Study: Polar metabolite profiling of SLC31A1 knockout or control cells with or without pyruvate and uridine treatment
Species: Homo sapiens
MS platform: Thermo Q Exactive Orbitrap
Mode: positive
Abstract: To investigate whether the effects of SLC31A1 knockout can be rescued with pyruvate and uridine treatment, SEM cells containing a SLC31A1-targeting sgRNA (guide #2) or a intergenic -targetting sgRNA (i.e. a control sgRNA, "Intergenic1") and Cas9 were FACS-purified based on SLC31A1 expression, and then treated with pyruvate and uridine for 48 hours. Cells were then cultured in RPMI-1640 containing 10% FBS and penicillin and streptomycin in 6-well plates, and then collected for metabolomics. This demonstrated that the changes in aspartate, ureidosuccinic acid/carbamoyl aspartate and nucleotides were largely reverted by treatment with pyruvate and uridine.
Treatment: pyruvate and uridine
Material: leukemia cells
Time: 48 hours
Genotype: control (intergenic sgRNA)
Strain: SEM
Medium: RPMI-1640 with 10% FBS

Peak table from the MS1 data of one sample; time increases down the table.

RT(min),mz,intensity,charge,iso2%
12.11,383.060,4.0e4,-,-
12.11,427.024,3.7e4,-,-
12.11,540.101,3.1e4,-,-
12.11,158.081,2.9e4,-,-
12.11,365.049,2.8e4,-,-
12.11,433.038,2.7e4,-,-
12.14,463.071,1.8e5,1,-
12.14,554.132,3.9e4,-,-
12.14,539.120,3.5e4,-,-
12.14,519.097,3.2e4,-,-
12.14,546.989,3.0e4,-,-
12.14,473.090,2.8e4,-,-
12.16,485.053,1.6e5,1,-
12.16,306.092,1.2e5,-,-
12.16,328.074,4.2e4,-,-
12.16,578.134,2.7e4,-,-
12.19,508.129,4.0e4,-,-
12.19,560.123,3.8e4,-,-
12.19,386.108,3.2e4,-,-
12.19,501.027,2.9e4,-,-
12.21,89.071,3.9e4,-,-
12.21,489.086,3.9e4,-,-
12.21,367.049,3.1e4,-,-
12.24,407.042,3.9e5,1,-
12.24,423.016,6.0e4,-,-
12.24,321.044,3.9e4,-,-
12.24,430.118,3.3e4,-,-
12.24,256.175,2.9e4,-,-
12.27,189.160,1.6e5,-,-
12.27,191.139,4.6e4,-,-
12.27,147.055,3.5e4,-,-
12.29,601.123,7.2e4,-,-
12.29,531.097,3.8e4,-,-
12.29,618.069,2.9e4,-,-
12.32,549.109,3.9e4,-,-
12.34,397.086,1.1e5,-,-
12.34,433.059,5.0e4,-,-
12.34,630.147,4.9e4,-,-
12.34,396.091,3.8e4,-,-
12.34,402.043,3.1e4,-,-
12.34,491.064,2.8e4,-,-
12.37,424.100,1.8e5,1,-
12.37,498.108,8.2e4,-,-
12.37,450.086,5.4e4,-,-
12.37,280.113,4.2e4,-,-
12.37,214.180,3.3e4,-,-
12.37,589.099,3.3e4,-,-
12.37,612.136,3.0e4,-,-
12.37,327.031,3.0e4,-,-
12.37,541.103,2.9e4,-,-
12.37,528.119,2.9e4,-,-
12.37,595.111,2.7e4,-,-
12.42,511.091,3.9e4,-,-
12.45,453.086,9.9e4,-,-
12.45,475.068,8.1e4,1,-
12.45,115.087,7.1e4,-,-
12.45,540.101,4.6e4,-,-
12.45,445.058,4.3e4,-,-
12.45,409.058,3.2e4,-,-
12.45,482.113,3.0e4,-,-
12.45,830.587,2.8e4,-,-
12.47,584.139,6.3e4,-,-
12.47,433.038,3.3e4,-,-
12.50,446.093,1.8e5,-,-
12.52,339.054,3.1e5,1,-
12.52,116.071,2.6e5,-,-
12.52,369.248,1.1e5,1,-
12.52,384.112,6.9e4,-,-
12.52,445.097,5.4e4,-,-
12.52,463.121,3.7e4,-,-
12.52,429.063,3.1e4,-,-
12.55,406.096,1.4e5,1,-
12.55,380.081,1.0e5,-,-
12.55,456.097,5.8e4,-,-
12.55,377.010,5.0e4,-,-
12.55,434.127,4.0e4,-,-
12.55,345.043,3.7e4,-,-
12.55,444.378,2.8e4,-,-
12.55,258.061,2.7e4,-,-
12.57,363.054,2.1e5,1,-
12.57,385.036,1.1e5,-,-
12.57,408.112,1.1e5,1,-
12.57,551.125,5.0e4,-,-
12.57,377.031,4.8e4,-,-
12.57,456.041,4.3e4,-,-
12.57,401.010,3.4e4,-,-
12.57,451.049,3.4e4,-,-
12.57,135.102,2.8e4,-,-
12.57,447.097,2.8e4,-,-
12.60,250.038,5.0e4,-,-
12.60,411.052,3.6e4,-,-
12.63,405.026,3.5e4,-,-
12.63,222.112,2.7e4,-,-
12.65,598.067,1.0e5,-,-
12.65,405.008,7.7e4,-,-
12.65,396.075,5.9e4,-,-
12.65,603.022,3.3e4,-,-
12.65,539.086,3.1e4,-,-
12.68,530.115,2.7e4,-,-
12.70,331.029,1.4e5,-,-
